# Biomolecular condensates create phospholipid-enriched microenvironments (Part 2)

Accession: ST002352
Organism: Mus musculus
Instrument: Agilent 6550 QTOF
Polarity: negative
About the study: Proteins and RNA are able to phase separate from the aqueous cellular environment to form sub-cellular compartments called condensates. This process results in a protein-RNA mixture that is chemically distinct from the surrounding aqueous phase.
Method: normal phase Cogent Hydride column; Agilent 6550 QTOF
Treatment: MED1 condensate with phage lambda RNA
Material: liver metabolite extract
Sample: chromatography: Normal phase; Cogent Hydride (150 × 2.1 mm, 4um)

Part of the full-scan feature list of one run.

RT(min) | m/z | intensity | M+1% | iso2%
1.46 | 157.124 | 3.1e4 | - | -
1.46 | 280.151 | 2.6e4 | - | -
1.46 | 325.000 | 1.5e4 | - | -
1.46 | 527.318 | 1.5e4 | - | -
1.46 | 477.005 | 1.4e4 | - | -
1.46 | 375.003 | 1.3e4 | - | -
1.46 | 506.015 | 1.2e4 | - | -
1.47 | 253.051 | 4.6e4 | - | -
1.47 | 331.151 | 4.5e4 | - | -
1.47 | 341.270 | 4.3e4 | - | -
1.47 | 309.171 | 4.2e4 | - | -
1.47 | 545.187 | 3.5e4 | - | -
1.47 | 535.248 | 3.0e4 | - | -
1.47 | 337.235 | 2.2e4 | - | -
1.47 | 213.056 | 1.7e4 | - | -
1.47 | 341.229 | 1.3e4 | - | -
1.47 | 406.015 | 1.2e4 | - | -
1.49 | 313.239 | 3.9e4 | - | -
1.49 | 551.243 | 3.5e4 | - | -
1.49 | 269.140 | 3.4e4 | - | -
1.49 | 317.046 | 2.3e4 | - | -
1.49 | 299.223 | 2.0e4 | - | -
1.49 | 553.243 | 1.5e4 | - | -
1.49 | 190.998 | 1.5e4 | - | -
1.49 | 484.015 | 1.1e4 | - | -
1.51 | 623.412 | 4.1e4 | - | -
1.51 | 386.284 | 3.3e4 | - | -
1.51 | 285.208 | 2.7e4 | - | -
1.51 | 426.217 | 2.3e4 | - | -
1.51 | 218.965 | 2.2e4 | - | -
1.51 | 271.192 | 1.5e4 | - | -
1.51 | 331.002 | 1.3e4 | - | -
1.52 | 507.287 | 4.2e4 | 34 | -
1.52 | 230.991 | 3.8e4 | - | -
1.52 | 210.986 | 2.9e4 | - | -
1.52 | 257.176 | 1.2e4 | - | -
1.52 | 393.007 | 1.2e4 | - | -
1.54 | 453.248 | 4.8e4 | - | -
1.54 | 431.265 | 3.1e4 | - | -
1.54 | 270.208 | 1.6e4 | - | -
1.54 | 302.010 | 1.5e4 | - | -
1.54 | 453.293 | 1.4e4 | - | -
1.54 | 415.176 | 1.4e4 | - | -
1.54 | 439.009 | 1.3e4 | - | -
1.54 | 635.021 | 1.3e4 | - | -
1.54 | 392.010 | 1.2e4 | - | -
1.54 | 669.631 | 1.2e4 | - | -
1.54 | 350.010 | 1.2e4 | - | -
1.54 | 234.005 | 1.1e4 | - | -
1.54 | 743.026 | 1.1e4 | - | -
1.56 | 437.139 | 4.0e4 | - | -
1.56 | 451.296 | 2.7e4 | - | -
1.56 | 467.291 | 2.3e4 | - | -
1.56 | 485.287 | 2.0e4 | - | -
1.56 | 491.290 | 1.8e4 | - | -
1.56 | 455.010 | 1.8e4 | - | -
1.56 | 270.994 | 1.7e4 | - | -
1.56 | 320.996 | 1.6e4 | - | -
1.56 | 379.005 | 1.5e4 | - | -
1.56 | 289.005 | 1.5e4 | - | -
1.56 | 641.599 | 1.4e4 | - | -
1.56 | 138.985 | 1.3e4 | - | -
1.56 | 416.088 | 1.3e4 | - | -
1.56 | 627.582 | 1.2e4 | - | -
1.56 | 329.234 | 1.2e4 | - | -
1.56 | 206.999 | 1.2e4 | - | -
1.56 | 801.025 | 1.1e4 | - | -
1.56 | 466.017 | 1.1e4 | - | -
1.57 | 399.180 | 2.7e4 | - | -
1.57 | 375.984 | 2.2e4 | - | -
1.57 | 324.966 | 2.2e4 | - | -
1.57 | 287.000 | 1.9e4 | - | -
1.57 | 173.057 | 1.8e4 | - | -
1.57 | 469.305 | 1.7e4 | - | -
1.57 | 236.000 | 1.5e4 | - | -
1.57 | 126.905 | 1.3e4 | - | -
1.57 | 353.138 | 1.3e4 | - | -
1.57 | 309.103 | 1.2e4 | - | -
1.57 | 745.026 | 1.1e4 | - | -
1.57 | 332.013 | 1.1e4 | - | -
1.59 | 436.282 | 4.2e4 | - | -
1.59 | 289.169 | 3.8e4 | - | -
1.59 | 465.283 | 3.4e4 | - | -
1.59 | 434.268 | 3.3e4 | - | -
1.59 | 355.152 | 1.4e4 | - | -
1.59 | 655.614 | 1.1e4 | - | -
1.61 | 607.385 | 4.6e4 | - | -
1.61 | 457.221 | 2.6e4 | - | -
1.61 | 211.932 | 1.7e4 | - | -
1.61 | 438.279 | 1.6e4 | - | -
1.61 | 523.284 | 1.6e4 | - | -
1.61 | 459.221 | 1.2e4 | - | -
1.61 | 215.031 | 1.1e4 | - | -
1.61 | 293.012 | 1.1e4 | - | -
1.62 | 209.935 | 4.5e4 | - | -
1.62 | 593.369 | 3.3e4 | - | -
1.62 | 92.928 | 2.7e4 | - | -
1.62 | 381.182 | 2.1e4 | - | -
1.62 | 639.410 | 1.9e4 | - | -
1.62 | 94.925 | 1.8e4 | - | -
1.62 | 215.067 | 1.7e4 | - | -
1.62 | 212.931 | 1.2e4 | - | -
1.64 | 110.899 | 4.5e4 | - | -
1.64 | 190.960 | 2.6e4 | - | -
1.64 | 452.279 | 2.2e4 | - | -
1.64 | 286.912 | 1.1e4 | - | -
1.66 | 243.009 | 4.7e4 | - | -
1.66 | 338.965 | 4.7e4 | - | -
1.66 | 245.103 | 2.7e4 | - | -
1.66 | 489.341 | 2.5e4 | - | -
1.66 | 142.974 | 2.3e4 | - | -
1.66 | 424.301 | 2.1e4 | - | -
1.66 | 140.979 | 1.8e4 | - | -
1.66 | 268.902 | 1.4e4 | - | -
1.66 | 450.263 | 1.4e4 | - | -
1.66 | 87.972 | 1.3e4 | - | -
1.66 | 955.985 | 1.3e4 | - | -
1.67 | 330.919 | 3.6e4 | - | -
1.67 | 312.909 | 2.8e4 | - | -
1.67 | 216.989 | 2.5e4 | - | -
1.67 | 198.955 | 2.0e4 | - | -
1.67 | 82.961 | 1.7e4 | - | -
1.67 | 282.023 | 9.3e3 | - | -
1.69 | 261.027 | 4.6e4 | - | -
1.69 | 334.063 | 3.5e4 | - | -
1.69 | 535.123 | 3.2e4 | - | -
1.69 | 865.502 | 2.6e4 | - | -
1.69 | 218.942 | 2.5e4 | - | -
1.69 | 220.939 | 2.0e4 | - | -
1.71 | 511.183 | 4.5e4 | - | -
1.71 | 314.018 | 4.3e4 | - | -
1.71 | 588.217 | 4.1e4 | - | -
1.71 | 328.030 | 3.5e4 | - | -
1.71 | 217.031 | 3.1e4 | - | -
1.71 | 178.018 | 2.4e4 | - | -
1.71 | 469.135 | 2.3e4 | - | -
1.71 | 212.022 | 2.3e4 | - | -
1.71 | 296.010 | 2.1e4 | - | -
1.71 | 101.024 | 2.0e4 | - | -
1.71 | 572.242 | 2.0e4 | - | -
1.71 | 299.014 | 1.2e4 | - | -
1.72 | 218.078 | 4.4e4 | - | -
1.72 | 335.002 | 4.3e4 | - | -
1.72 | 92.996 | 4.1e4 | - | -
1.72 | 235.002 | 3.6e4 | - | -
1.72 | 255.089 | 3.5e4 | - | -
1.72 | 352.991 | 3.4e4 | - | -
1.72 | 176.999 | 3.3e4 | - | -
1.72 | 385.002 | 3.0e4 | - | -
1.72 | 367.005 | 2.8e4 | - | -
1.72 | 417.008 | 2.6e4 | - | -
1.72 | 264.995 | 2.2e4 | - | -
1.72 | 83.014 | 1.7e4 | - | -
1.72 | 282.995 | 1.6e4 | - | -
1.72 | 161.010 | 1.6e4 | - | -
1.72 | 512.015 | 1.2e4 | - | -
1.74 | 455.109 | 4.2e4 | - | -
1.74 | 210.984 | 3.6e4 | - | -
1.74 | 777.359 | 2.8e4 | - | -
1.74 | 154.869 | 2.4e4 | - | -
1.74 | 320.993 | 2.2e4 | - | -
1.74 | 804.359 | 1.9e4 | - | -
1.74 | 388.066 | 1.8e4 | - | -
1.74 | 657.017 | 1.4e4 | - | -
1.74 | 457.011 | 1.4e4 | - | -
1.74 | 753.025 | 1.3e4 | - | -
1.74 | 769.023 | 1.2e4 | - | -
1.74 | 711.022 | 1.2e4 | - | -
1.74 | 721.025 | 1.2e4 | - | -
1.74 | 474.018 | 1.2e4 | - | -
1.74 | 735.023 | 1.1e4 | - | -
1.75 | 281.249 | 3.8e4 | - | -
1.75 | 1037.595 | 3.0e4 | 64 | -
1.75 | 1011.579 | 3.0e4 | 56 | -
1.75 | 279.233 | 2.4e4 | - | -
1.75 | 211.010 | 2.1e4 | - | -
1.75 | 859.286 | 2.0e4 | - | -
1.75 | 790.379 | 1.5e4 | - | -
1.75 | 261.018 | 1.3e4 | - | -
1.75 | 771.023 | 1.3e4 | - | -
1.75 | 707.021 | 1.2e4 | - | -
1.75 | 725.023 | 1.2e4 | - | -
1.75 | 729.022 | 1.2e4 | - | -
1.75 | 715.026 | 1.2e4 | - | -
1.75 | 739.023 | 1.2e4 | - | -
1.75 | 703.021 | 1.2e4 | - | -
1.75 | 419.079 | 1.2e4 | - | -
1.75 | 743.022 | 1.1e4 | - | -
1.75 | 761.024 | 1.1e4 | - | -
1.75 | 767.027 | 1.1e4 | - | -
1.75 | 548.020 | 1.0e4 | - | -
1.77 | 174.013 | 1.6e4 | - | -
1.77 | 731.020 | 1.3e4 | - | -
1.77 | 697.021 | 1.2e4 | - | -
1.77 | 524.017 | 1.1e4 | - | -
1.77 | 556.016 | 1.0e4 | - | -
1.79 | 214.998 | 2.7e4 | - | -
1.79 | 317.016 | 2.4e4 | - | -
1.79 | 689.012 | 1.7e4 | - | -
1.79 | 182.989 | 1.5e4 | - | -
1.79 | 844.330 | 1.3e4 | - | -
1.79 | 679.019 | 1.2e4 | - | -
1.79 | 653.021 | 1.2e4 | - | -
1.79 | 749.021 | 1.1e4 | - | -
1.79 | 751.022 | 1.1e4 | - | -
1.79 | 432.012 | 1.0e4 | - | -
1.80 | 140.984 | 2.6e4 | - | -
1.80 | 352.998 | 2.5e4 | - | -
1.80 | 621.021 | 1.5e4 | - | -
1.80 | 198.994 | 1.2e4 | - | -
1.80 | 737.021 | 1.2e4 | - | -
1.80 | 709.023 | 1.2e4 | - | -
1.80 | 418.011 | 1.1e4 | - | -
1.82 | 637.091 | 1.9e4 | - | -
1.82 | 389.051 | 1.3e4 | - | -
1.82 | 270.006 | 1.2e4 | - | -
1.84 | 242.988 | 3.0e4 | - | -
1.84 | 675.027 | 1.6e4 | - | -
1.84 | 183.005 | 1.4e4 | - | -
1.85 | 674.038 | 2.8e4 | - | -
1.85 | 660.038 | 1.9e4 | - | -
1.85 | 196.986 | 1.6e4 | - | -
1.85 | 390.017 | 1.4e4 | - | -
1.85 | 471.008 | 1.3e4 | - | -
1.87 | 361.997 | 3.7e4 | - | -
1.87 | 363.004 | 1.8e4 | - | -
1.87 | 216.993 | 1.6e4 | - | -
1.87 | 287.051 | 1.6e4 | - | -
1.87 | 413.007 | 1.4e4 | - | -
1.87 | 236.999 | 1.3e4 | - | -
1.89 | 254.016 | 4.5e4 | - | -
1.89 | 607.132 | 3.7e4 | - | -
1.89 | 121.030 | 3.6e4 | - | -
1.89 | 355.051 | 2.7e4 | - | -
1.89 | 94.981 | 2.3e4 | - | -
1.89 | 202.947 | 1.8e4 | - | -
1.89 | 645.086 | 1.7e4 | - | -
1.89 | 307.079 | 1.5e4 | - | -
1.89 | 375.005 | 1.4e4 | - | -
1.89 | 236.002 | 1.3e4 | - | -
1.89 | 213.880 | 1.3e4 | - | -
1.89 | 445.008 | 1.2e4 | - | -
1.90 | 351.221 | 2.9e4 | - | -
1.90 | 449.099 | 2.5e4 | - | -
1.90 | 85.029 | 2.5e4 | - | -
1.90 | 403.003 | 1.8e4 | - | -
1.90 | 401.009 | 1.7e4 | - | -
1.90 | 289.267 | 1.5e4 | - | -
1.90 | 348.002 | 1.5e4 | - | -
1.90 | 402.009 | 1.3e4 | - | -
1.92 | 252.015 | 4.8e4 | - | -
1.92 | 196.905 | 3.0e4 | - | -
1.92 | 333.032 | 2.7e4 | - | -
1.92 | 435.083 | 2.6e4 | - | -
1.92 | 192.912 | 2.1e4 | - | -
1.92 | 91.040 | 2.0e4 | - | -
1.92 | 557.018 | 1.4e4 | - | -
1.94 | 181.998 | 1.8e4 | - | -
1.94 | 266.026 | 1.4e4 | - | -
1.94 | 352.051 | 1.4e4 | - | -
1.94 | 103.004 | 1.4e4 | - | -
1.94 | 300.021 | 1.4e4 | - | -
1.94 | 320.004 | 1.3e4 | - | -
1.95 | 473.027 | 4.1e4 | 38 | -
1.95 | 325.180 | 2.4e4 | - | -
1.95 | 268.994 | 2.1e4 | - | -
1.95 | 1177.639 | 1.9e4 | 62 | -
1.95 | 431.010 | 1.7e4 | - | -
1.95 | 300.015 | 1.6e4 | - | -
1.95 | 301.007 | 1.3e4 | - | -
1.95 | 749.524 | 1.3e4 | - | -
1.97 | 556.276 | 2.1e4 | - | -
1.97 | 335.061 | 1.6e4 | - | -
1.97 | 355.005 | 1.6e4 | - | -
1.97 | 429.010 | 1.6e4 | - | -
1.97 | 371.868 | 1.4e4 | - | -
1.97 | 858.521 | 1.4e4 | - | -
1.97 | 472.028 | 1.3e4 | - | -
1.97 | 627.021 | 1.3e4 | - | -
1.97 | 360.005 | 1.3e4 | - | -
1.97 | 655.018 | 1.2e4 | - | -
1.99 | 209.935 | 2.0e4 | - | -
1.99 | 272.883 | 2.0e4 | - | -
1.99 | 365.008 | 1.4e4 | - | -
1.99 | 241.574 | 1.3e4 | - | -
1.99 | 663.024 | 1.2e4 | - | -
2.00 | 209.029 | 3.1e4 | - | -
2.00 | 847.362 | 2.0e4 | - | -
2.00 | 426.999 | 1.8e4 | - | -
2.00 | 331.018 | 1.8e4 | - | -
2.00 | 387.006 | 1.5e4 | - | -
2.00 | 631.348 | 1.3e4 | - | -
2.00 | 659.048 | 1.3e4 | - | -
2.00 | 669.024 | 1.2e4 | - | -
2.02 | 217.026 | 1.9e4 | - | -
2.02 | 447.020 | 1.6e4 | - | -
2.02 | 200.990 | 1.5e4 | - | -
2.02 | 323.006 | 1.5e4 | - | -
2.02 | 270.004 | 1.5e4 | - | -
2.02 | 508.036 | 1.4e4 | - | -
2.02 | 372.867 | 1.4e4 | - | -
2.02 | 585.015 | 1.2e4 | - | -
2.04 | 295.890 | 1.4e4 | - | -
2.05 | 309.039 | 4.2e4 | - | -
2.05 | 311.169 | 2.6e4 | - | -
2.05 | 126.905 | 1.6e4 | - | -
2.05 | 319.001 | 1.6e4 | - | -
2.05 | 497.014 | 1.4e4 | - | -
2.05 | 439.009 | 1.3e4 | - | -
2.05 | 859.530 | 1.2e4 | - | -
2.07 | 373.008 | 2.2e4 | - | -
2.07 | 234.996 | 2.1e4 | - | -
2.07 | 206.999 | 1.3e4 | - | -
2.08 | 264.998 | 1.7e4 | - | -
2.08 | 272.001 | 1.3e4 | - | -
2.08 | 364.009 | 1.2e4 | - | -
2.10 | 325.004 | 1.4e4 | - | -
2.10 | 413.009 | 1.3e4 | - | -
2.12 | 509.288 | 2.8e4 | - | -
2.12 | 307.003 | 1.7e4 | - | -
2.12 | 289.001 | 1.6e4 | - | -
2.12 | 394.012 | 1.4e4 | - | -
2.12 | 411.010 | 1.4e4 | - | -
2.13 | 379.252 | 2.2e4 | - | -
2.13 | 146.042 | 2.1e4 | - | -
2.13 | 299.004 | 1.5e4 | - | -
2.13 | 431.088 | 1.5e4 | - | -
2.13 | 416.017 | 1.3e4 | - | -
2.13 | 465.011 | 1.3e4 | - | -
2.13 | 285.999 | 1.2e4 | - | -
2.15 | 227.202 | 3.5e4 | - | -
2.15 | 507.272 | 2.8e4 | - | -
2.15 | 213.014 | 2.7e4 | - | -
2.15 | 131.035 | 2.1e4 | - | -
2.15 | 339.199 | 1.5e4 | - | -
2.15 | 275.002 | 1.4e4 | - | -
2.15 | 290.007 | 1.3e4 | - | -
2.17 | 188.000 | 1.8e4 | - | -
2.19 | 343.004 | 2.4e4 | - | -
2.19 | 334.063 | 1.7e4 | - | -
2.19 | 330.004 | 1.7e4 | - | -
2.19 | 289.260 | 1.6e4 | - | -
2.20 | 254.992 | 2.9e4 | - | -
2.22 | 463.187 | 2.1e4 | - | -
2.22 | 371.001 | 1.6e4 | - | -
2.22 | 334.015 | 1.4e4 | - | -
2.23 | 269.249 | 1.7e4 | - | -
2.25 | 88.004 | 2.5e4 | - | -
2.25 | 440.995 | 2.4e4 | - | -
2.25 | 143.108 | 2.1e4 | - | -
2.25 | 265.148 | 1.7e4 | - | -
2.25 | 304.026 | 1.5e4 | - | -
2.27 | 343.003 | 2.5e4 | - | -
2.27 | 157.123 | 2.2e4 | - | -
2.27 | 238.979 | 2.2e4 | - | -
2.27 | 215.067 | 2.0e4 | - | -
2.27 | 303.083 | 1.5e4 | - | -
2.27 | 213.055 | 1.4e4 | - | -
2.28 | 303.029 | 4.8e4 | - | -
2.28 | 332.174 | 3.5e4 | 48 | -
2.28 | 111.019 | 3.0e4 | - | -
2.28 | 272.044 | 2.0e4 | - | -
2.28 | 503.007 | 2.0e4 | - | -
2.28 | 282.030 | 1.7e4 | - | -
2.30 | 39.004 | 4.3e4 | - | -
2.30 | 458.994 | 2.5e4 | - | -
2.30 | 171.139 | 2.3e4 | - | -
2.30 | 143.081 | 1.9e4 | - | -
2.30 | 123.545 | 1.8e4 | - | -
2.30 | 185.155 | 1.7e4 | - | -
2.30 | 241.217 | 1.7e4 | - | -
2.30 | 159.066 | 1.7e4 | - | -
2.32 | 182.031 | 3.6e4 | - | -
2.32 | 401.106 | 3.4e4 | - | -
2.32 | 189.040 | 3.4e4 | - | -
2.32 | 108.487 | 3.4e4 | - | -
2.32 | 425.013 | 2.5e4 | - | -
2.32 | 127.002 | 1.8e4 | - | -
2.32 | 199.171 | 1.8e4 | - | -
2.32 | 213.186 | 1.4e4 | - | -
2.33 | 228.161 | 4.7e4 | - | -
2.33 | 111.017 | 2.8e4 | - | -
2.33 | 307.103 | 1.8e4 | - | -
2.35 | 94.981 | 4.5e4 | - | -
2.35 | 241.007 | 2.0e4 | - | -
2.35 | 331.000 | 2.0e4 | - | -
2.35 | 114.031 | 2.0e4 | - | -
2.35 | 285.996 | 1.6e4 | - | -
2.37 | 41.997 | 4.7e4 | - | -
2.37 | 317.038 | 3.8e4 | - | -
2.40 | 114.934 | 3.2e4 | - | -
2.40 | 441.004 | 2.1e4 | - | -
2.42 | 154.018 | 2.8e4 | - | -
2.42 | 118.928 | 1.9e4 | - | -
2.42 | 320.996 | 1.7e4 | - | -
2.43 | 473.029 | 3.8e4 | - | -
2.43 | 255.937 | 2.2e4 | - | -
2.43 | 548.025 | 2.1e4 | - | -
2.43 | 204.993 | 1.9e4 | - | -
2.43 | 182.993 | 1.6e4 | - | -
